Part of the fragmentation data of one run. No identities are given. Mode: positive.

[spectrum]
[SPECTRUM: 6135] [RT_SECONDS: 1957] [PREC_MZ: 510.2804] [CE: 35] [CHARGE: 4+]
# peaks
477.5777 ... 15
501.9221 ... 47
532.5383 ... 25
569.0211 ... 13
592.7991 ... 14
598.7437 ... 86
627.3831 ... 15
630.4788 ... 141
635.8827 ... 36
636.5521 ... 999
638.6075 ... 17
674.9522 ... 24
796.2639 ... 76
797.2023 ... 19
852.9072 ... 14
1900.9152 ... 27
1953.6901 ... 16
1979.7582 ... 41
1981.2213 ... 33
1985.1569 ... 31
1991.0482 ... 12
1997.7952 ... 36

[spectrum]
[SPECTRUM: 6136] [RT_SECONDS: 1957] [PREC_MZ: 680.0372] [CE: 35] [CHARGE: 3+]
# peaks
444.3016 ... 157
627.0483 ... 162
630.4103 ... 304
636.1514 ... 270
636.7987 ... 343
668.6776 ... 105
787.2753 ... 117
796.3117 ... 562
797.3632 ... 160
798.2866 ... 635
799.2213 ... 251
852.8113 ... 107
853.8175 ... 215
862.3525 ... 333
888.4267 ... 143
897.0120 ... 197
897.8772 ... 249
945.2896 ... 117
953.8770 ... 999
954.7158 ... 312
955.3205 ... 173
1988.8268 ... 110

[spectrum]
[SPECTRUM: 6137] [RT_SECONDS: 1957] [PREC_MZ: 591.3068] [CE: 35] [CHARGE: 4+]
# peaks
530.0507 ... 77
537.4257 ... 105
542.1542 ... 76
546.5433 ... 109
551.0825 ... 136
578.1851 ... 81
672.4596 ... 234
680.2346 ... 75
690.3550 ... 191
706.4899 ... 132
722.3130 ... 165
728.4465 ... 396
732.3304 ... 209
734.5513 ... 250
738.3818 ... 537
744.3785 ... 999
1971.9670 ... 92
1973.3541 ... 309
1986.0886 ... 94
1989.3586 ... 189
1993.3685 ... 95
1999.8417 ... 90

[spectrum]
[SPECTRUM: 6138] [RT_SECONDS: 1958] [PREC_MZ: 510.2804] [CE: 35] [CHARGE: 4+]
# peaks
501.8644 ... 31
532.5126 ... 17
592.8377 ... 14
598.3614 ... 14
598.9852 ... 82
621.7643 ... 12
627.1891 ... 21
630.0722 ... 14
630.6956 ... 149
636.0302 ... 85
636.6545 ... 999
638.4365 ... 14
639.3563 ... 15
674.8436 ... 19
796.4316 ... 75
797.2380 ... 24
853.0649 ... 16
1856.7538 ... 12
1912.2450 ... 30
1957.2068 ... 13
1982.8080 ... 18
1997.5563 ... 21

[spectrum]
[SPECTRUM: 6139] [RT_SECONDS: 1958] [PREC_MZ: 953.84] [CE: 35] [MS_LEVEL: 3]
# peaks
350.2347 ... 18
625.7560 ... 31
675.3592 ... 18
688.0808 ... 24
690.1904 ... 18
696.9011 ... 53
739.6213 ... 24
747.8755 ... 18
778.0319 ... 42
778.7649 ... 18
782.6239 ... 19
783.7036 ... 34
787.4324 ... 129
796.2275 ... 999
806.9913 ... 19
809.0964 ... 34
829.6978 ... 18
852.6800 ... 35
888.6906 ... 58
910.1208 ... 39
911.1525 ... 30
936.0948 ... 53

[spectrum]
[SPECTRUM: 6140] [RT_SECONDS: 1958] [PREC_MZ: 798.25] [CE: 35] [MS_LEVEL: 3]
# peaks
413.5428 ... 20
451.5494 ... 22
575.6461 ... 55
592.4317 ... 44
609.5160 ... 33
614.0093 ... 44
626.5311 ... 110
631.8643 ... 181
632.6420 ... 18
640.6564 ... 999
641.4826 ... 92
683.2068 ... 21
697.0446 ... 54
697.7741 ... 59
732.3925 ... 69
734.0137 ... 21
739.0710 ... 60
768.1780 ... 33
779.7405 ... 37
780.6793 ... 44
783.7406 ... 22
789.3694 ... 61

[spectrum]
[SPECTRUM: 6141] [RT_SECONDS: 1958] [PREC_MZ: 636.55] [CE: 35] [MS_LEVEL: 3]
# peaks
203.0437 ... 79
204.0739 ... 41
316.0805 ... 155
525.7763 ... 189
531.1956 ... 999
531.8777 ... 210
550.3118 ... 55
560.9030 ... 67
562.6031 ... 89
563.4704 ... 70
568.8469 ... 480
569.6387 ... 300
570.5142 ... 169
586.0253 ... 42
587.6370 ... 50
592.4688 ... 52
598.6799 ... 129
618.8824 ... 96
620.1415 ... 74
621.3643 ... 180
626.9455 ... 547
627.6671 ... 58

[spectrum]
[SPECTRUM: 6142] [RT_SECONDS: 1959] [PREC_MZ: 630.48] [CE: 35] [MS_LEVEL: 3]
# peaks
196.9776 ... 365
211.4907 ... 230
298.7124 ... 222
316.2303 ... 427
489.9482 ... 315
517.4802 ... 222
525.4611 ... 766
526.5366 ... 360
545.5042 ... 459
559.8542 ... 358
560.4879 ... 514
562.8792 ... 445
564.1442 ... 875
577.1932 ... 377
592.5524 ... 512
593.6111 ... 339
595.0538 ... 426
598.4209 ... 283
614.6981 ... 407
615.5410 ... 999
620.9075 ... 455
621.5239 ... 681

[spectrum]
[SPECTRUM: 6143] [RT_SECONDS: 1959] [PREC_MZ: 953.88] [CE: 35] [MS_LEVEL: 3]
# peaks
524.3572 ... 24
624.6205 ... 31
697.0936 ... 80
697.7718 ... 20
739.3915 ... 17
752.6286 ... 31
778.1564 ... 37
783.4608 ... 16
787.1025 ... 104
788.0519 ... 63
789.6416 ... 21
796.2315 ... 999
797.2386 ... 74
798.0192 ... 40
808.5807 ... 23
837.5966 ... 24
852.8817 ... 71
854.9722 ... 17
878.9067 ... 24
897.0992 ... 36
935.9709 ... 49
939.8728 ... 66

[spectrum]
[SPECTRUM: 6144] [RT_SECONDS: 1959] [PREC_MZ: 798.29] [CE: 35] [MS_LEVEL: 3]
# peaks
558.6552 ... 33
566.0927 ... 19
576.2050 ... 30
583.8951 ... 21
609.2164 ... 28
613.7159 ... 20
618.0109 ... 28
623.1967 ... 12
626.3372 ... 17
631.8675 ... 122
632.8483 ... 19
640.6954 ... 999
641.5925 ... 60
696.8813 ... 18
698.6430 ... 18
725.1229 ... 23
742.4743 ... 13
766.7130 ... 22
780.2607 ... 42
784.4545 ... 43
789.1712 ... 70
789.9660 ... 36

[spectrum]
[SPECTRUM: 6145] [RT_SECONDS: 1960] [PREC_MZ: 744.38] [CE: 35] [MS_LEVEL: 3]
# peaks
604.9428 ... 41
616.8013 ... 43
633.3228 ... 58
634.4555 ... 63
645.6128 ... 59
656.3032 ... 63
657.1413 ... 69
658.1442 ... 57
662.1711 ... 446
663.0932 ... 105
666.1789 ... 373
666.8427 ... 69
672.3218 ... 999
674.9850 ... 54
678.1722 ... 83
678.7938 ... 37
684.3441 ... 446
685.4965 ... 70
690.1189 ... 291
720.4819 ... 43
726.3875 ... 65
732.3334 ... 370

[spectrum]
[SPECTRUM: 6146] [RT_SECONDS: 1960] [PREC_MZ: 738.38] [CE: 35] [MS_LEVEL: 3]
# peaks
561.1202 ... 73
570.2692 ... 57
622.7404 ... 77
633.1920 ... 32
634.7109 ... 314
636.3965 ... 64
647.2678 ... 61
650.0743 ... 124
652.9587 ... 94
656.5566 ... 369
657.4645 ... 31
660.0787 ... 102
660.9467 ... 38
662.3047 ... 795
663.2193 ... 208
666.3204 ... 756
667.1008 ... 120
672.4445 ... 999
678.3347 ... 131
684.2578 ... 406
687.0318 ... 53
726.9669 ... 35

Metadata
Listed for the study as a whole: food metagenome, blank sample
Instrument: LTQ-FT (Thermo Fisher Scientific)
Sample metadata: organism: food metagenome; food: Yogurt
Title: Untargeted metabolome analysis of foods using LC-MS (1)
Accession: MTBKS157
